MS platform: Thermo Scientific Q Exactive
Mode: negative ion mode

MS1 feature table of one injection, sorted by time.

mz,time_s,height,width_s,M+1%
164.042,376,6.0e4,16,-
191.020,376,4.9e4,20,-
80.917,376,3.7e4,69,-
148.906,377,1.6e5,7,-
188.056,377,1.6e5,7,-
177.077,377,1.2e5,15,-
92.975,377,1.1e5,61,-
135.030,377,6.8e4,14,-
179.056,377,4.5e4,9,-
123.858,378,4.7e4,4,-
142.925,378,3.8e4,16,-
218.999,378,3.2e4,18,-
139.015,378,2.8e4,38,-
139.077,378,2.6e4,11,-
286.974,378,8.8e4,39,-
213.015,378,6.5e4,19,-
352.945,378,5.9e4,19,-
158.082,378,4.4e4,23,-
110.025,378,4.3e4,33,-
144.066,378,3.7e4,9,-
338.998,378,3.2e4,17,-
139.020,378,2.6e4,32,-
116.035,379,1.2e5,24,-
165.040,379,6.7e4,18,-
169.050,379,4.0e4,26,-
83.001,379,3.6e4,4,-
303.145,379,3.3e4,17,-
149.045,379,4.8e4,15,-
159.030,379,3.4e4,12,-
155.035,379,3.0e4,88,-
246.981,380,1.8e5,87,-
215.092,380,1.3e5,56,-
203.092,380,7.8e4,15,-
105.019,380,3.9e4,16,-
161.936,380,3.6e4,14,-
234.976,381,1.8e5,28,-
99.009,381,1.6e5,12,-
127.040,381,1.2e5,26,-
314.946,381,1.1e5,25,-
231.087,381,8.1e4,172,-
220.996,381,8.1e4,22,-
161.082,381,7.2e4,15,-
236.971,381,6.7e4,24,-
147.069,381,6.5e4,15,-
243.124,381,6.1e4,164,-
291.145,381,5.2e4,16,-
256.995,381,4.4e4,19,-
84.022,381,2.8e4,10,-
135.051,381,2.8e4,50,-
232.979,381,2.8e4,16,-
155.108,381,2.6e4,150,-
99.926,381,2.2e5,21,-
191.092,381,3.7e4,15,-
146.054,381,3.6e4,16,-
163.061,381,3.2e4,18,-
77.015,381,2.7e4,27,-
173.118,381,2.6e4,7,-
100.926,381,2.5e4,18,-
147.066,382,5.9e4,17,-
309.068,382,4.4e4,13,-
229.108,382,3.1e4,165,-
217.108,382,5.6e4,40,-
143.046,382,5.4e4,12,-
74.033,382,4.4e4,11,-
141.894,382,3.4e4,22,-
144.074,382,2.6e4,11,-
245.103,383,6.5e4,56,-
216.900,383,3.3e4,19,-
212.093,383,3.2e4,17,-
132.819,383,2.8e4,17,-
159.066,383,2.2e5,53,-
227.065,383,1.8e5,15,-
105.955,383,1.5e5,27,-
116.979,383,5.9e4,6,-
198.061,383,4.7e4,11,-
130.931,383,4.4e4,32,-
249.047,383,3.4e4,12,-
172.961,383,3.2e4,73,-
167.044,383,3.2e4,14,-
76.012,383,2.8e4,28,-
105.039,384,6.2e4,4,-
127.051,385,1.5e5,17,-
123.946,385,6.6e4,14,-
218.006,385,2.1e5,25,-
138.860,385,1.1e5,18,-
157.871,385,9.6e4,14,-
201.071,385,9.5e4,11,-
233.103,385,7.6e4,48,-
203.930,385,4.9e4,12,-
112.923,385,3.8e4,22,-
141.072,385,3.1e4,4,-
205.928,385,2.5e4,6,-
203.023,386,1.7e5,31,-
184.919,386,1.0e5,13,-
179.918,386,6.9e4,24,-
130.051,386,6.1e4,24,-
106.041,386,5.7e4,16,-
143.915,386,2.0e5,18,-
156.912,386,1.1e5,23,-
232.975,386,4.6e4,22,-
164.035,386,4.3e4,35,-
112.999,386,4.3e4,24,-
290.023,386,3.4e4,16,-
181.917,386,3.4e4,19,-
124.899,386,2.6e4,9,-
157.872,387,2.3e5,12,-
175.061,387,1.2e5,93,-
235.973,387,9.7e4,26,-
139.897,387,8.4e4,21,-
268.041,387,5.2e4,7,-
144.030,387,3.3e4,16,-
315.145,387,3.0e4,67,-
257.139,387,2.9e4,27,-
204.968,387,2.7e4,22,-
231.124,387,2.6e4,11,-
139.040,387,2.5e4,22,-
174.992,388,2.2e5,27,-
136.862,388,1.5e5,19,-
159.869,388,8.9e4,11,-
102.020,388,4.7e4,18,-
219.007,388,4.2e4,16,-
116.044,388,6.0e4,62,-
208.020,388,3.4e4,17,-
215.129,388,2.6e4,24,-
135.021,389,5.1e4,8,-
248.013,389,2.9e4,25,-
141.895,389,2.9e4,27,-
124.007,390,6.6e4,6,-
152.986,390,5.8e4,7,-
104.001,390,4.0e4,19,-
183.898,390,2.6e4,60,-
147.021,391,6.0e4,4,-
246.005,391,2.8e4,7,-
72.009,391,6.3e4,33,-
201.113,391,6.0e4,10,-
181.014,391,5.2e4,11,-
182.922,392,6.4e4,21,-
137.905,392,4.0e4,48,-
179.035,392,2.9e4,17,-
131.046,392,2.6e4,22,-
189.013,393,1.8e5,17,-
202.072,393,6.9e4,5,-
231.060,393,6.4e4,13,-
148.024,394,4.3e4,6,-
134.866,395,2.0e5,13,-
227.937,395,4.5e4,6,-
135.021,395,7.6e4,5,-
184.025,395,5.7e4,6,-
125.855,395,3.4e4,6,-
140.035,396,1.2e5,6,-
96.045,396,6.7e4,6,-
182.009,396,5.9e4,10,-
144.028,396,4.1e4,19,-
188.018,396,3.7e4,20,-
94.030,397,7.5e4,13,-
104.002,397,3.2e4,6,-
134.895,399,4.0e4,18,-
187.097,399,2.2e5,13,9
186.104,399,1.7e5,407,-
173.082,400,8.4e4,46,-
117.010,400,7.7e4,7,-
106.041,401,5.8e4,15,-
83.001,402,5.3e4,30,-
86.025,402,3.1e4,40,-
83.050,402,3.9e4,5,-
118.014,403,1.1e5,7,-
348.087,403,6.0e4,7,-
159.939,403,3.4e4,19,-
166.023,403,3.3e4,20,-
71.013,403,2.9e5,8,8
187.109,405,3.8e4,8,-
144.975,405,2.6e4,47,-
160.935,405,9.3e4,19,-
165.038,405,4.8e4,74,-
194.906,405,3.9e4,21,-
141.069,406,1.3e5,4,-
398.120,406,5.3e4,11,-
219.087,408,6.5e4,42,-
187.061,408,9.3e4,68,-
133.064,408,7.2e4,7,-
278.073,408,4.3e4,16,-
132.965,409,9.0e4,9,-
175.092,409,6.3e4,16,-
288.120,409,5.2e4,14,-
256.091,410,1.3e5,15,-
135.019,410,7.5e4,16,-
237.084,410,3.5e4,10,-
78.919,410,2.6e4,75,-
236.988,411,3.2e4,11,-
133.063,412,9.0e4,10,-
132.966,412,8.3e4,19,-
176.817,412,5.1e4,43,-
186.088,412,3.3e4,17,-
105.017,412,3.0e5,113,-
187.109,412,5.7e4,11,-
434.563,412,2.9e4,7,-
83.050,412,2.6e4,4,-
104.021,413,1.4e5,103,-
123.946,414,9.8e4,14,-
217.072,414,5.4e4,16,-
